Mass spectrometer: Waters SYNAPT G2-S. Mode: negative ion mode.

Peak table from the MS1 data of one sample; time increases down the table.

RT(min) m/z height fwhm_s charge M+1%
2.85 253.050 1.7e3 4 - -
2.85 665.173 1.4e3 6 - -
2.85 245.543 8.9e2 9 - -
2.85 202.108 8.5e2 4 - -
2.85 245.447 8.0e2 13 - -
2.85 535.109 6.2e2 15 - -
2.85 244.118 6.1e2 4 - -
2.85 245.371 5.4e2 10 - -
2.85 911.193 4.9e2 7 - -
2.85 428.043 4.8e2 19 - -
2.85 245.409 4.7e2 4 - -
2.85 243.122 4.6e2 6 - -
2.85 395.025 4.3e2 6 - -
2.85 898.445 3.9e2 4 - -
2.85 647.202 3.5e2 9 - -
2.85 245.223 3.4e2 9 - -
2.85 402.044 3.3e2 20 - -
2.85 503.081 3.0e2 24 - -
2.85 565.117 2.9e2 5 - -
2.85 133.048 1.9e2 8 - -
2.87 345.154 1.8e3 4 - -
2.87 723.812 1.7e3 4 - -
2.87 625.141 1.5e3 17 - -
2.87 282.968 1.3e3 36 - -
2.87 373.149 1.1e3 4 - -
2.87 418.206 1.1e3 4 - -
2.87 332.116 7.2e2 24 - -
2.87 549.162 6.6e2 3 - -
2.87 331.951 6.2e2 17 - -
2.87 245.317 3.4e2 6 - -
2.87 264.979 3.0e2 5 - -
2.87 245.575 3.0e2 11 - -
2.87 459.025 2.9e2 21 - -
2.87 295.011 2.7e2 6 - -
2.87 263.149 2.6e2 9 - -
2.87 382.057 2.2e2 13 - -
2.87 723.101 2.2e2 13 - -
2.88 297.097 1.8e3 4 - -
2.88 337.038 1.6e3 20 - -
2.88 283.155 3.9e2 7 - -
